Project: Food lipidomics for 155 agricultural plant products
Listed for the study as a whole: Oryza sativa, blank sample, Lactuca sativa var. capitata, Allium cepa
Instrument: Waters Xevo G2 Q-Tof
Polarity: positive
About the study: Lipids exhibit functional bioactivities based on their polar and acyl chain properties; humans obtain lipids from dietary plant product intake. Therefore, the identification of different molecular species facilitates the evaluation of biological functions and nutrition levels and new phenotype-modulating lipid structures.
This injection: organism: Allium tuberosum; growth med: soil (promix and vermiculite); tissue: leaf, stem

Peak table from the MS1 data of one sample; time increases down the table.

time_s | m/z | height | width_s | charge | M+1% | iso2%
705 | 118.089 | 3.8e2 | 6 | - | - | -
705 | 1114.822 | 3.7e2 | 3 | - | - | -
705 | 1048.968 | 2.8e2 | 2 | - | - | -
705 | 392.285 | 4.1e2 | 1 | - | - | -
706 | 1049.988 | 6.7e2 | 2 | - | - | -
706 | 241.205 | 4.1e2 | 2 | - | - | -
706 | 171.136 | 4.7e2 | 3 | - | - | -
706 | 167.039 | 3.5e2 | 3 | - | - | -
706 | 167.035 | 3.6e2 | 7 | - | - | -
706 | 972.907 | 3.2e2 | 3 | - | - | -
707 | 147.933 | 9.1e2 | 14 | - | - | -
707 | 427.373 | 5.1e2 | 2 | - | - | -
707 | 1048.980 | 4.2e2 | 3 | - | - | -
707 | 972.933 | 4.0e2 | 2 | - | - | -
707 | 338.344 | 3.5e2 | 4 | - | - | -
707 | 894.554 | 2.8e2 | 3 | - | - | -
707 | 872.572 | 4.2e2 | 2 | - | - | -
707 | 1111.840 | 3.6e2 | 1 | - | - | -
707 | 944.272 | 3.3e2 | 1 | - | - | -
707 | 536.439 | 2.9e2 | 2 | - | - | -
707 | 872.620 | 2.8e2 | 2 | - | - | -
708 | 279.168 | 4.1e2 | 2 | - | - | -
708 | 170.130 | 1.2e3 | 4 | - | - | -
708 | 871.580 | 7.4e2 | 2 | - | - | -
708 | 279.157 | 3.6e2 | 1 | - | - | -
709 | 715.499 | 3.9e2 | 2 | - | - | -
709 | 872.595 | 3.9e2 | 2 | - | - | -
709 | 241.201 | 3.5e2 | 3 | - | - | -
709 | 1111.818 | 3.0e2 | 2 | 1 | 40 | -
709 | 1064.970 | 2.8e2 | 3 | - | - | -
709 | 783.574 | 2.7e2 | 3 | - | - | -
709 | 758.572 | 2.5e2 | 3 | - | - | -
709 | 171.148 | 3.6e2 | 3 | - | - | -
710 | 129.104 | 5.4e2 | 3 | - | - | -
710 | 714.501 | 4.0e2 | 5 | - | - | -
711 | 188.960 | 9.4e2 | 10 | - | - | -
711 | 690.519 | 8.9e2 | 2 | - | - | -
711 | 893.546 | 5.2e2 | 3 | - | - | -
711 | 714.471 | 7.0e2 | 2 | - | - | -
711 | 130.051 | 2.8e2 | 8 | - | - | -
712 | 871.538 | 2.6e2 | 2 | - | - | -
712 | 147.936 | 7.7e2 | 2 | - | - | -
712 | 1023.966 | 6.3e2 | 2 | - | - | -
712 | 691.509 | 2.6e2 | 4 | - | - | -
712 | 427.386 | 2.7e2 | 4 | - | - | -
713 | 149.025 | 1.2e3 | 12 | - | - | -
713 | 871.574 | 6.0e2 | 2 | - | - | -
713 | 712.490 | 2.6e2 | 3 | - | - | -
713 | 872.572 | 6.3e2 | 7 | 1 | 25 | -
713 | 1064.985 | 2.7e2 | 3 | - | - | -
714 | 153.130 | 3.8e2 | 1 | - | - | -
714 | 747.595 | 2.9e2 | 3 | - | - | -
714 | 689.493 | 2.7e2 | 2 | - | - | -
714 | 673.476 | 3.9e2 | 2 | - | - | -
714 | 150.033 | 3.8e2 | 2 | - | - | -
714 | 118.087 | 4.0e2 | 4 | - | - | -
715 | 391.283 | 1.6e3 | 5 | - | - | -
715 | 338.342 | 3.1e2 | 5 | - | - | -
715 | 871.577 | 5.8e2 | 2 | - | - | -
715 | 536.436 | 4.0e2 | 8 | - | - | -
715 | 114.091 | 4.2e2 | 1 | - | - | -
715 | 800.822 | 4.2e2 | 3 | - | - | -
716 | 871.560 | 7.1e2 | 2 | - | - | -
716 | 1103.957 | 5.0e2 | 1 | 1 | 57 | -
716 | 170.131 | 9.0e2 | 8 | - | - | -
716 | 139.125 | 3.4e2 | 2 | - | - | -
716 | 198.164 | 2.9e2 | 4 | - | - | -
716 | 279.160 | 4.9e2 | 2 | - | - | -
716 | 1154.863 | 3.7e2 | 8 | - | - | -
716 | 714.511 | 3.3e2 | 2 | 1 | 62 | -
716 | 125.108 | 2.5e2 | 1 | - | - | -
717 | 1066.001 | 7.7e2 | 1 | - | - | -
717 | 690.504 | 6.9e2 | 4 | - | - | -
717 | 1152.882 | 6.1e2 | 2 | - | - | -
717 | 872.564 | 4.2e2 | 2 | - | - | -
717 | 716.519 | 3.0e2 | 2 | - | - | -
718 | 1105.021 | 7.2e2 | 4 | 1 | 44 | -
718 | 167.036 | 3.5e2 | 3 | - | - | -
718 | 893.532 | 3.5e2 | 3 | - | - | -
718 | 695.485 | 2.6e2 | 1 | - | - | -
719 | 872.578 | 4.9e2 | 2 | - | - | -
719 | 1151.856 | 4.1e2 | 3 | - | - | -
719 | 393.285 | 4.1e2 | 3 | - | - | -
719 | 188.958 | 7.0e2 | 8 | - | - | -
719 | 171.145 | 5.7e2 | 1 | - | - | -
719 | 149.028 | 6.5e2 | 2 | - | - | -
719 | 1064.995 | 1.4e3 | 6 | - | - | -
719 | 1104.012 | 7.7e2 | 4 | - | - | -
719 | 149.926 | 6.5e2 | 3 | - | - | -
719 | 688.484 | 3.7e2 | 5 | - | - | -
720 | 691.510 | 2.6e2 | 2 | - | - | -
720 | 1106.051 | 3.0e2 | 3 | - | - | -
720 | 392.279 | 4.8e2 | 3 | - | - | -
720 | 536.428 | 3.3e2 | 2 | - | - | -
720 | 209.079 | 2.7e2 | 2 | - | - | -
720 | 758.562 | 2.7e2 | 2 | - | - | -
720 | 756.555 | 2.6e2 | 4 | - | - | -
721 | 1105.037 | 4.3e2 | 2 | - | - | -
721 | 1152.873 | 2.8e2 | 1 | - | - | -
721 | 207.156 | 4.4e2 | 1 | - | - | -
721 | 118.086 | 4.3e2 | 2 | - | - | -
721 | 871.572 | 9.2e2 | 6 | - | - | -
721 | 1153.861 | 2.7e2 | 1 | - | - | -
721 | 1066.010 | 2.6e2 | 3 | - | - | -
722 | 190.958 | 9.1e2 | 11 | - | - | -
722 | 1064.988 | 9.1e2 | 2 | - | - | -
722 | 147.933 | 1.2e3 | 13 | - | - | -
722 | 279.152 | 3.0e2 | 3 | - | - | -
723 | 111.094 | 3.3e2 | 1 | - | - | -
723 | 1129.820 | 2.7e2 | 1 | 2 | 102 | -
723 | 893.551 | 2.6e2 | 4 | - | - | -
723 | 391.286 | 1.5e3 | 9 | - | - | -
723 | 129.106 | 5.6e2 | 1 | - | - | -
723 | 207.160 | 4.4e2 | 2 | - | - | -
723 | 688.483 | 3.9e2 | 5 | 1 | 48 | -
723 | 693.449 | 3.6e2 | 1 | - | - | -
724 | 872.542 | 4.6e2 | 2 | - | - | -
724 | 758.560 | 4.0e2 | 3 | - | - | -
724 | 167.035 | 3.7e2 | 3 | - | - | -
724 | 871.557 | 5.6e2 | 4 | - | - | -
724 | 715.514 | 3.0e2 | 4 | - | - | -
725 | 190.962 | 6.6e2 | 2 | - | - | -
725 | 871.587 | 5.8e2 | 2 | - | - | -
725 | 169.131 | 4.8e2 | 2 | - | - | -
725 | 338.337 | 3.0e2 | 3 | - | - | -
725 | 149.025 | 1.1e3 | 9 | - | - | -
725 | 690.505 | 6.7e2 | 5 | - | - | -
725 | 1115.031 | 3.8e2 | 2 | - | - | -
725 | 199.168 | 2.5e2 | 5 | - | - | -
726 | 170.130 | 1.1e3 | 16 | - | - | -
726 | 893.537 | 4.9e2 | 4 | - | - | -
726 | 167.031 | 3.1e2 | 2 | - | - | -
726 | 1469.203 | 2.8e2 | 3 | - | - | -
726 | 169.086 | 2.5e2 | 2 | - | - | -
726 | 714.524 | 3.0e2 | 4 | - | - | -
727 | 1062.999 | 4.5e2 | 2 | - | - | -
727 | 961.927 | 5.8e2 | 2 | - | - | -
727 | 111.092 | 3.7e2 | 5 | - | - | -
727 | 1063.985 | 3.0e2 | 4 | - | - | -
727 | 147.935 | 8.6e2 | 2 | - | - | -
727 | 871.570 | 8.0e2 | 2 | - | - | -
727 | 961.956 | 6.7e2 | 3 | - | - | -
727 | 118.088 | 4.1e2 | 5 | - | - | -
728 | 188.960 | 7.8e2 | 8 | - | - | -
728 | 171.144 | 4.0e2 | 2 | - | - | -
728 | 688.471 | 3.3e2 | 1 | - | - | -
728 | 536.437 | 2.9e2 | 1 | - | - | -
728 | 207.160 | 2.6e2 | 3 | - | - | -
729 | 782.555 | 4.6e2 | 2 | - | - | -
729 | 716.516 | 3.7e2 | 4 | - | - | -
729 | 758.544 | 3.0e2 | 2 | - | - | -
729 | 714.491 | 2.9e2 | 4 | - | - | -
729 | 1130.288 | 2.6e2 | 4 | - | - | -
729 | 893.559 | 3.0e2 | 1 | - | - | -
730 | 690.506 | 7.5e2 | 4 | - | - | -
730 | 690.489 | 4.6e2 | 5 | - | - | -
730 | 688.481 | 4.2e2 | 4 | - | - | -
730 | 872.572 | 5.5e2 | 3 | - | - | -
730 | 188.951 | 4.5e2 | 1 | - | - | -
730 | 972.948 | 2.8e2 | 4 | - | - | -
730 | 715.516 | 2.5e2 | 2 | - | - | -
730 | 758.571 | 4.3e2 | 3 | - | - | -
730 | 139.122 | 4.2e2 | 1 | - | - | -
730 | 1115.998 | 3.8e2 | 2 | - | - | -
730 | 130.051 | 2.9e2 | 6 | - | - | -
731 | 871.580 | 5.7e2 | 2 | - | - | -
731 | 1130.303 | 4.7e2 | 1 | - | - | -
731 | 219.171 | 2.8e2 | 1 | - | - | -
731 | 171.153 | 3.5e2 | 3 | - | - | -
731 | 714.509 | 2.7e2 | 3 | - | - | -
731 | 960.942 | 1.6e3 | 4 | 1 | 86 | -
731 | 392.280 | 5.4e2 | 1 | - | - | -
731 | 129.104 | 4.8e2 | 2 | - | - | -
732 | 970.944 | 4.8e2 | 2 | - | - | -
732 | 1115.022 | 3.7e2 | 1 | - | - | -
732 | 167.032 | 3.7e2 | 2 | - | - | -
732 | 149.024 | 1.1e3 | 4 | - | - | -
732 | 536.434 | 4.2e2 | 4 | - | - | -
732 | 982.777 | 2.5e2 | 2 | 2 | 101 | -
732 | 279.158 | 5.2e2 | 4 | - | - | -
732 | 118.084 | 2.8e2 | 2 | - | - | -
733 | 971.915 | 4.1e2 | 1 | - | - | -
733 | 149.926 | 6.0e2 | 1 | - | - | -
733 | 575.504 | 5.0e2 | 1 | - | - | -
733 | 972.928 | 5.1e2 | 2 | - | - | -
733 | 171.133 | 2.6e2 | 2 | - | - | -
734 | 971.940 | 5.9e2 | 2 | - | - | -
734 | 894.529 | 2.7e2 | 2 | 1 | 75 | -
734 | 1061.796 | 3.1e2 | 2 | 1 | 36 | -
734 | 981.268 | 3.1e2 | 8 | - | - | -
734 | 125.109 | 2.7e2 | 3 | - | - | -
735 | 970.915 | 1.0e3 | 3 | - | - | -
735 | 893.508 | 3.7e2 | 3 | - | - | -
735 | 872.574 | 3.7e2 | 2 | - | - | -
735 | 691.499 | 4.8e2 | 3 | - | - | -
735 | 688.498 | 4.0e2 | 2 | - | - | -
735 | 716.498 | 3.9e2 | 1 | - | - | -
735 | 714.502 | 4.4e2 | 5 | - | - | -
735 | 1012.979 | 4.0e2 | 2 | - | - | -
735 | 199.170 | 2.9e2 | 2 | - | - | -
735 | 980.771 | 2.5e2 | 1 | - | - | -
736 | 188.959 | 9.6e2 | 10 | - | - | -
736 | 982.257 | 2.5e2 | 3 | 1 | 39 | -
736 | 690.495 | 5.6e2 | 3 | - | - | -
736 | 111.092 | 3.9e2 | 2 | - | - | -
737 | 960.925 | 4.5e2 | 1 | - | - | -
737 | 1129.802 | 2.6e2 | 5 | - | - | -
737 | 147.934 | 8.1e2 | 5 | - | - | -
737 | 1263.172 | 7.6e2 | 2 | 1 | 26 | -
737 | 893.533 | 4.5e2 | 6 | - | - | -
737 | 782.562 | 3.2e2 | 5 | - | - | -
737 | 960.958 | 3.0e2 | 1 | - | - | -
737 | 413.260 | 2.8e2 | 1 | - | - | -
737 | 207.155 | 5.3e2 | 1 | - | - | -
737 | 716.512 | 4.6e2 | 2 | - | - | -
737 | 427.369 | 3.6e2 | 2 | - | - | -
737 | 695.461 | 2.9e2 | 3 | - | - | -
737 | 981.773 | 5.2e2 | 1 | - | - | -
738 | 171.147 | 4.1e2 | 3 | - | - | -
738 | 777.822 | 3.8e2 | 3 | - | - | -
738 | 980.773 | 2.6e2 | 2 | - | - | -
738 | 118.087 | 2.9e2 | 5 | - | - | -
738 | 392.289 | 5.4e2 | 2 | - | - | -
738 | 893.511 | 2.8e2 | 2 | - | - | -
738 | 714.490 | 6.7e2 | 3 | - | - | -
738 | 776.822 | 4.1e2 | 4 | - | - | -
739 | 536.425 | 3.7e2 | 2 | - | - | -
739 | 167.032 | 3.5e2 | 3 | - | - | -
739 | 279.165 | 2.7e2 | 2 | - | - | -
739 | 190.961 | 5.2e2 | 2 | - | - | -
739 | 338.337 | 3.0e2 | 3 | - | - | -
740 | 129.106 | 4.3e2 | 2 | - | - | -
740 | 970.922 | 4.0e2 | 1 | - | - | -
740 | 873.596 | 4.8e2 | 1 | - | - | -
741 | 279.157 | 5.1e2 | 2 | - | - | -
741 | 118.091 | 3.0e2 | 6 | - | - | -
741 | 190.958 | 9.2e2 | 5 | - | - | -
741 | 171.150 | 4.5e2 | 3 | - | - | -
741 | 536.436 | 4.1e2 | 2 | - | - | -
742 | 130.047 | 4.4e2 | 2 | - | - | -
742 | 895.525 | 2.5e2 | 2 | - | - | -
742 | 688.480 | 3.6e2 | 2 | - | - | -
742 | 338.341 | 3.6e2 | 3 | - | - | -
742 | 129.104 | 5.2e2 | 6 | - | - | -
742 | 150.022 | 4.7e2 | 1 | - | - | -
742 | 188.958 | 7.7e2 | 3 | - | - | -
742 | 243.024 | 3.5e2 | 2 | - | - | -
742 | 279.153 | 3.2e2 | 2 | - | - | -
743 | 872.572 | 5.3e2 | 2 | - | - | -
743 | 758.563 | 3.5e2 | 4 | 1 | 62 | -
744 | 392.285 | 4.8e2 | 3 | - | - | -
744 | 714.517 | 2.7e2 | 2 | - | - | -
744 | 1050.990 | 3.0e2 | 2 | - | - | -
744 | 575.493 | 2.5e2 | 2 | - | - | -
744 | 715.504 | 3.4e2 | 3 | - | - | -
744 | 207.161 | 2.5e2 | 5 | - | - | -
745 | 714.499 | 3.7e2 | 2 | - | - | -
745 | 167.033 | 4.2e2 | 2 | - | - | -
745 | 199.166 | 3.4e2 | 6 | - | - | -
745 | 392.281 | 4.5e2 | 2 | - | - | -
745 | 171.152 | 3.6e2 | 2 | - | - | -
746 | 871.562 | 7.5e2 | 5 | - | - | -
746 | 759.561 | 2.5e2 | 3 | - | - | -
746 | 1000.966 | 5.2e2 | 2 | - | - | -
746 | 1050.975 | 4.2e2 | 2 | - | - | -
746 | 872.588 | 2.6e2 | 3 | - | - | -
747 | 714.506 | 4.4e2 | 2 | 1 | 71 | -
747 | 689.498 | 3.0e2 | 1 | - | - | -
747 | 802.820 | 6.6e2 | 1 | - | - | -
747 | 893.504 | 2.9e2 | 3 | - | - | -
748 | 1000.984 | 4.5e2 | 2 | - | - | -
748 | 1050.986 | 3.6e2 | 2 | - | - | -
748 | 1001.939 | 2.8e2 | 5 | - | - | -
748 | 342.266 | 3.5e2 | 1 | - | - | -
749 | 392.274 | 3.5e2 | 2 | - | - | -
749 | 171.137 | 3.9e2 | 2 | - | - | -
749 | 1002.977 | 2.6e2 | 2 | - | - | -
749 | 894.536 | 2.5e2 | 8 | - | - | -
750 | 536.437 | 4.1e2 | 3 | - | - | -
750 | 872.574 | 3.3e2 | 4 | - | - | -
750 | 129.106 | 3.4e2 | 2 | - | - | -
750 | 147.937 | 5.1e2 | 3 | - | - | -
751 | 1000.975 | 5.1e2 | 2 | - | - | -
751 | 188.959 | 8.9e2 | 9 | - | - | -
751 | 279.166 | 4.7e2 | 1 | - | - | -
751 | 688.490 | 4.0e2 | 4 | - | - | -
752 | 172.098 | 3.6e2 | 1 | - | - | -
752 | 872.584 | 7.1e2 | 2 | - | - | -
752 | 139.121 | 2.9e2 | 3 | - | - | -
752 | 241.699 | 3.6e2 | 1 | - | - | -
752 | 170.132 | 9.2e2 | 2 | - | - | -
752 | 392.290 | 5.5e2 | 2 | - | - | -
752 | 171.153 | 2.6e2 | 3 | - | - | -
753 | 714.497 | 5.3e2 | 2 | - | - | -
753 | 893.536 | 4.5e2 | 3 | - | - | -
753 | 118.090 | 3.1e2 | 3 | - | - | -
753 | 871.568 | 4.9e2 | 6 | - | - | -
753 | 118.086 | 3.5e2 | 5 | - | - | -
753 | 149.931 | 1.2e3 | 4 | - | - | -
753 | 167.034 | 5.2e2 | 4 | - | - | -
753 | 871.584 | 4.1e2 | 3 | - | - | -
753 | 241.206 | 4.0e2 | 7 | - | - | -
753 | 714.524 | 3.3e2 | 2 | - | - | -
753 | 691.513 | 3.0e2 | 2 | - | - | -
754 | 149.024 | 1.1e3 | 16 | - | - | -
754 | 129.105 | 2.8e2 | 1 | - | - | -
754 | 392.282 | 3.7e2 | 2 | - | - | -
754 | 413.264 | 2.5e2 | 3 | - | - | -
754 | 188.963 | 7.5e2 | 2 | - | - | -
755 | 716.511 | 3.3e2 | 2 | - | - | -
755 | 190.954 | 9.9e2 | 2 | - | - | -
755 | 199.168 | 2.9e2 | 3 | - | - | -
756 | 392.290 | 3.1e2 | 2 | - | - | -
756 | 714.513 | 8.7e2 | 1 | - | - | -
756 | 118.083 | 5.7e2 | 3 | - | - | -
756 | 894.540 | 2.5e2 | 2 | - | - | -
757 | 241.201 | 4.5e2 | 3 | - | - | -
758 | 695.444 | 3.0e2 | 3 | - | - | -
758 | 199.176 | 6.3e2 | 2 | - | - | -
758 | 872.553 | 2.6e2 | 2 | - | - | -
759 | 170.130 | 1.1e3 | 8 | - | - | -
759 | 413.266 | 4.2e2 | 2 | - | - | -
759 | 691.500 | 3.0e2 | 3 | - | - | -
759 | 692.510 | 2.8e2 | 1 | - | - | -
759 | 147.935 | 5.9e2 | 3 | - | - | -
759 | 715.515 | 3.4e2 | 3 | - | - | -
759 | 167.037 | 3.2e2 | 2 | - | - | -
759 | 392.289 | 2.9e2 | 1 | - | - | -
759 | 147.932 | 1.4e3 | 5 | - | - | -
759 | 688.493 | 4.2e2 | 2 | - | - | -
759 | 167.032 | 2.6e2 | 3 | - | - | -
759 | 171.151 | 3.7e2 | 4 | - | - | -
759 | 691.517 | 3.5e2 | 1 | - | - | -
759 | 111.093 | 3.2e2 | 5 | - | - | -
760 | 338.349 | 4.0e2 | 1 | - | - | -
760 | 872.590 | 4.7e2 | 2 | - | - | -
760 | 690.500 | 7.3e2 | 4 | - | - | -
760 | 118.087 | 6.9e2 | 5 | - | - | -
760 | 188.958 | 1.1e3 | 11 | - | - | -
761 | 688.484 | 5.2e2 | 2 | 1 | 43 | -
761 | 167.039 | 3.6e2 | 2 | - | - | -
761 | 279.166 | 2.5e2 | 2 | - | - | -
761 | 719.465 | 2.5e2 | 6 | 1 | 53 | -
761 | 714.496 | 8.3e2 | 4 | - | - | -
761 | 716.516 | 3.3e2 | 2 | - | - | -
762 | 693.445 | 4.4e2 | 3 | - | - | -
762 | 171.141 | 2.7e2 | 3 | - | - | -
762 | 691.521 | 3.3e2 | 2 | - | - | -
762 | 714.530 | 2.7e2 | 2 | - | - | -
763 | 690.494 | 9.0e2 | 2 | - | - | -
763 | 171.147 | 4.8e2 | 3 | - | - | -
763 | 129.102 | 7.7e2 | 2 | - | - | -
763 | 142.934 | 3.4e2 | 3 | - | - | -
763 | 392.277 | 3.1e2 | 3 | - | - | -
763 | 170.131 | 8.5e2 | 3 | - | - | -
763 | 688.482 | 7.1e2 | 5 | 1 | 43 | -
763 | 391.280 | 8.8e2 | 3 | - | - | -
763 | 190.952 | 6.0e2 | 2 | - | - | -
763 | 392.284 | 4.9e2 | 1 | - | - | -
763 | 712.485 | 4.3e2 | 2 | - | - | -
764 | 688.492 | 7.3e2 | 2 | 1 | 42 | -
764 | 207.161 | 3.7e2 | 2 | - | - | -
765 | 190.958 | 8.7e2 | 3 | - | - | -
765 | 575.499 | 3.1e2 | 3 | - | - | -
766 | 149.025 | 7.6e2 | 2 | - | - | -
766 | 673.468 | 3.2e2 | 4 | - | - | -
766 | 149.932 | 1.1e3 | 20 | - | - | -
767 | 170.128 | 8.9e2 | 8 | - | - | -
767 | 111.095 | 2.8e2 | 3 | - | - | -
767 | 695.458 | 3.3e2 | 2 | - | - | -
767 | 279.154 | 2.8e2 | 2 | - | - | -
768 | 147.932 | 1.0e3 | 12 | - | - | -
768 | 710.468 | 2.8e2 | 4 | - | - | -
768 | 171.151 | 4.3e2 | 6 | - | - | -
768 | 691.500 | 2.8e2 | 2 | - | - | -
768 | 671.461 | 2.8e2 | 4 | - | - | -
768 | 118.087 | 5.4e2 | 4 | - | - | -
769 | 716.517 | 4.1e2 | 3 | - | - | -
769 | 190.959 | 8.7e2 | 2 | - | - | -
769 | 690.503 | 1.1e3 | 9 | - | - | -
769 | 714.504 | 9.5e2 | 7 | - | - | -
770 | 715.500 | 4.2e2 | 4 | - | - | -
771 | 207.151 | 7.0e2 | 2 | - | - | -
771 | 697.487 | 3.9e2 | 2 | - | - | -
771 | 688.490 | 8.7e2 | 3 | - | - | -
771 | 130.050 | 3.3e2 | 2 | - | - | -
772 | 169.087 | 2.6e2 | 2 | - | - | -
772 | 691.512 | 3.1e2 | 4 | - | - | -
772 | 716.503 | 2.5e2 | 3 | - | - | -
773 | 391.281 | 2.9e2 | 6 | - | - | -
773 | 710.475 | 4.0e2 | 2 | - | - | -
773 | 690.505 | 9.7e2 | 2 | - | - | -
774 | 712.482 | 2.8e2 | 2 | - | - | -
774 | 792.556 | 2.7e2 | 3 | - | - | -
774 | 688.485 | 6.0e2 | 4 | 1 | 44 | -
774 | 129.105 | 3.2e2 | 1 | - | - | -
774 | 715.508 | 3.1e2 | 2 | - | - | -
774 | 111.092 | 6.7e2 | 1 | - | - | -
774 | 782.553 | 3.9e2 | 2 | - | - | -
776 | 144.981 | 4.6e2 | 1 | - | - | -
